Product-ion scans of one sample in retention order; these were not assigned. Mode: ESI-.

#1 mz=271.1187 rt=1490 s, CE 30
Peak m/z, Abund
86.901, 866
99.905, 953
271.122, 1000

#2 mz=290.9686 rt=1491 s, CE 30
Peak m/z, Abund
52.022, 50
59.014, 197
61.988, 1000
115.024, 50
127.002, 168
139.001, 50

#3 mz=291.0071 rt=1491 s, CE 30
Peak m/z, Abund
59.014, 115
61.988, 1000
76.049, 47
127.002, 108

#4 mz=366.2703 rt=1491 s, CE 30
Peak m/z, Abund
61.988, 225
106.919, 151
119.947, 602
121.029, 1000
141.017, 310
203.033, 400
284.268, 721

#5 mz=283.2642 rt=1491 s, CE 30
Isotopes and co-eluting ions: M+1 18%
Peak m/z, Abund
283.183, 6
283.264, 1000
283.347, 8

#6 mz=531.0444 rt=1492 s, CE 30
Peak m/z, Abund
121.029, 251
141.018, 273
203.033, 1000
296.262, 202

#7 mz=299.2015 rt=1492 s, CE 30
Peak m/z, Abund
59.014, 633
163.133, 197
210.085, 215
217.004, 583
239.160, 253
299.202, 1000

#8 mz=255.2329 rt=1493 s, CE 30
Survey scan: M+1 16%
Peak m/z, Abund
231.737, 5
255.233, 1000

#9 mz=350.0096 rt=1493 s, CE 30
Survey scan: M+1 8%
Peak m/z, Abund
59.014, 629
121.030, 1000
282.132, 185
293.138, 201
306.855, 310

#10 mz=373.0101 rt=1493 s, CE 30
Peak m/z, Abund
59.014, 262
61.988, 1000
127.001, 308
141.017, 197
143.992, 296

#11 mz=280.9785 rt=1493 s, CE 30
Peak m/z, Abund
73.033, 143
116.972, 1000

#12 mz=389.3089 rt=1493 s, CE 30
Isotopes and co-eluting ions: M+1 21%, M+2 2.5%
Peak m/z, Abund
59.014, 1000
143.991, 59

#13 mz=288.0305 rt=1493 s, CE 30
Peak m/z, Abund
59.014, 1000
185.963, 49
203.973, 111
227.973, 151
228.980, 50

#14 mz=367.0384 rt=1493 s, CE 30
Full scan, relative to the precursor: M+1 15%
Peak m/z, Abund
55.966, 92
60.969, 70
121.030, 1000
141.018, 178
203.033, 525
284.269, 231

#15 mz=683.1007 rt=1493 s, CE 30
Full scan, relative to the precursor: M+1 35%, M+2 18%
Peak m/z, Abund
90.960, 972
183.106, 869
223.048, 761
231.164, 877
261.002, 955
323.188, 1000
575.343, 873

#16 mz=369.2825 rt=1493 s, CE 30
Peak m/z, Abund
59.014, 707
61.988, 613
99.009, 367
105.940, 262
141.017, 458
146.966, 344
287.995, 294
369.283, 1000

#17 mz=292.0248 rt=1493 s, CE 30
Peak m/z, Abund
59.014, 668
61.988, 1000
128.011, 209
234.229, 227
248.203, 626

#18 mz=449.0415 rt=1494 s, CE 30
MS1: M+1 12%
Peak m/z, Abund
121.029, 940
141.017, 454
203.033, 1000
369.919, 155

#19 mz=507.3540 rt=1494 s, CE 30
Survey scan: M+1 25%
Peak m/z, Abund
59.014, 1000
63.706, 232
82.401, 231
93.269, 285
178.988, 302
223.481, 224
246.467, 218
387.505, 256

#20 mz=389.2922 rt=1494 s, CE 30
Peak m/z, Abund
59.014, 1000
143.991, 65

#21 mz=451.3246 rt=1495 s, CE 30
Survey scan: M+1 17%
Peak m/z, Abund
61.988, 191
69.927, 77
119.058, 78
121.029, 1000
146.966, 193
185.096, 75
206.008, 130
254.748, 89

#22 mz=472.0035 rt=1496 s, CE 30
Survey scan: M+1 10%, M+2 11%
Peak m/z, Abund
61.988, 331
143.991, 1000
184.843, 111
331.082, 125

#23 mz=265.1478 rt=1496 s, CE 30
Peak m/z, Abund
51.142, 86
51.573, 92
55.430, 115
75.734, 108
83.263, 76
117.561, 80
121.030, 1000
140.293, 87
265.149, 297

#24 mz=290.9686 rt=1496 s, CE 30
Peak m/z, Abund
54.920, 50
59.014, 159
61.988, 1000
127.002, 138
141.017, 82

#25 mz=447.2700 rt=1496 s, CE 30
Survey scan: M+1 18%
Peak m/z, Abund
57.955, 238
71.092, 271
85.934, 277
119.947, 622
141.017, 556
282.081, 284
283.264, 929
314.717, 264
357.142, 268
365.270, 1000

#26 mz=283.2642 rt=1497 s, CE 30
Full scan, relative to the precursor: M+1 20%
Peak m/z, Abund
283.264, 1000
283.347, 8

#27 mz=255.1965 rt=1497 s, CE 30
Peak m/z, Abund
255.233, 1000

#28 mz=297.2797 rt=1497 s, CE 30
Peak m/z, Abund
121.030, 770
297.281, 1000

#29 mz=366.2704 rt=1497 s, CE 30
Peak m/z, Abund
61.988, 112
119.947, 550
121.029, 1000
184.163, 105
203.033, 422
284.269, 395

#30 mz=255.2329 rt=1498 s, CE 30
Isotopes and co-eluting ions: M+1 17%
Peak m/z, Abund
255.205, 26
255.233, 1000

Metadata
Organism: Caenorhabditis elegans
Acquired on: Thermo Orbitrap ID-X Tribrid
This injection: genotype: wild type; material: whole worms (day 1 adults); medium: NGM plates with OP50, 51 mM NaCl; method: negative mode lipidomics, C18; time: day 1 adult; chromatography: Reversed phase; Thermo Accucore Vanquish C18+ UHPLC (100 x 2.1mm, 1.5um)
Study: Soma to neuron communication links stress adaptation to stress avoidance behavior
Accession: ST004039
